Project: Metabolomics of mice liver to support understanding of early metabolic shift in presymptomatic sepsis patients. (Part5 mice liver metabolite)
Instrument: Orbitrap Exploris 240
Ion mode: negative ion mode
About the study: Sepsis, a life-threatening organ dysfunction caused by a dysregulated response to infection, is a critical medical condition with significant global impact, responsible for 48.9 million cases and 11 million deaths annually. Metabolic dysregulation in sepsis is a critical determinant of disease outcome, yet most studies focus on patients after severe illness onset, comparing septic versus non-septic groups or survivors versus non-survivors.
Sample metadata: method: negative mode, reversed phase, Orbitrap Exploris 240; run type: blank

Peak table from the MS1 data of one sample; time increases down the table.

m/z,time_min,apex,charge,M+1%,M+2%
289.895,8.50,4.5e4,-,-,-
141.868,8.50,4.2e4,-,-,-
160.893,8.50,3.9e4,-,-,-
556.720,8.50,3.3e4,-,-,-
594.837,8.50,3.3e4,-,-,-
233.890,8.50,3.0e4,-,-,-
384.874,8.50,2.7e4,-,-,-
401.123,8.51,8.8e4,-,-,-
615.041,8.51,4.8e4,-,-,-
250.884,8.51,4.5e4,-,-,-
182.902,8.51,3.6e4,-,-,-
178.904,8.51,3.5e4,-,-,-
673.743,8.51,3.4e4,-,-,-
187.889,8.51,2.7e4,-,-,-
174.961,8.51,2.4e4,-,-,-
180.906,8.52,8.4e4,-,-,-
216.864,8.52,8.0e4,-,-,-
228.908,8.52,7.5e4,-,-,-
517.968,8.52,6.2e4,-,-,-
205.883,8.52,5.2e4,-,-,-
176.875,8.52,4.2e4,-,-,-
312.836,8.52,4.2e4,-,-,-
201.867,8.52,4.2e4,-,-,-
385.163,8.52,3.9e4,-,-,-
256.867,8.52,3.8e4,-,-,-
165.894,8.52,3.4e4,-,-,-
114.949,8.52,3.3e4,-,-,-
102.957,8.52,3.2e4,-,-,-
131.944,8.52,3.1e4,-,-,-
525.772,8.52,2.8e4,-,-,-
136.892,8.52,2.7e4,-,-,-
141.936,8.52,2.6e4,-,-,-
102.942,8.52,2.4e4,-,-,-
165.844,8.53,5.4e4,-,-,-
127.942,8.53,4.9e4,-,-,-
515.823,8.53,4.4e4,-,-,-
246.908,8.53,3.2e4,-,-,-
251.914,8.53,3.0e4,-,-,-
493.819,8.53,2.5e4,-,-,-
251.852,8.53,2.5e4,-,-,-
226.900,8.54,8.8e4,-,-,-
191.932,8.54,5.2e4,-,-,-
382.131,8.54,4.9e4,-,-,-
133.904,8.54,3.5e4,-,-,-
403.850,8.54,3.4e4,-,-,-
414.851,8.54,3.0e4,-,-,-
517.779,8.54,2.9e4,-,-,-
320.834,8.54,2.9e4,-,-,-
162.934,8.54,2.8e4,-,-,-
214.880,8.54,2.5e4,-,-,-
75.009,8.54,2.5e4,-,-,-
433.128,8.55,6.4e4,-,-,-
443.084,8.55,5.1e4,-,-,-
197.902,8.55,5.1e4,-,-,-
793.691,8.55,4.7e4,-,-,-
294.869,8.55,4.6e4,-,-,-
157.863,8.55,4.4e4,-,-,-
87.925,8.55,4.0e4,-,-,-
218.952,8.55,3.6e4,-,-,-
190.923,8.55,3.4e4,-,-,-
344.864,8.55,2.9e4,-,-,-
348.839,8.55,2.9e4,-,-,-
267.906,8.55,2.7e4,-,-,-
86.947,8.55,2.5e4,-,-,-
114.918,8.56,1.1e5,-,-,-
222.950,8.56,8.1e4,-,-,-
173.909,8.56,7.3e4,-,-,-
237.931,8.56,5.2e4,-,-,-
724.702,8.56,5.2e4,-,-,-
511.071,8.56,4.8e4,-,-,-
579.058,8.56,3.7e4,-,-,-
464.164,8.56,3.7e4,-,-,-
458.862,8.56,3.7e4,-,-,-
102.934,8.57,7.6e4,-,-,-
136.902,8.57,6.9e4,-,-,-
209.919,8.57,5.1e4,-,-,-
647.046,8.57,4.7e4,-,-,-
143.932,8.57,4.4e4,-,-,-
266.896,8.57,4.1e4,-,-,-
426.829,8.57,4.0e4,-,-,-
223.951,8.57,3.9e4,-,-,-
124.891,8.57,3.8e4,-,-,-
778.711,8.57,3.4e4,-,-,-
275.879,8.57,2.9e4,-,-,-
728.811,8.57,2.2e4,-,-,-
602.792,8.58,1.0e5,-,-,-
281.902,8.58,8.2e4,-,-,-
498.785,8.58,5.3e4,-,-,-
121.923,8.58,4.7e4,-,-,-
489.825,8.58,4.5e4,-,-,-
212.882,8.58,4.4e4,-,-,-
305.860,8.58,4.1e4,-,-,-
591.761,8.58,3.2e4,-,-,-
624.805,8.58,3.0e4,-,-,-
156.895,8.58,2.8e4,-,-,-
488.779,8.58,2.6e4,-,-,-
247.902,8.60,8.6e4,-,-,-
656.715,8.60,7.7e4,-,-,-
573.789,8.60,4.6e4,-,-,-
480.811,8.60,3.7e4,-,-,-
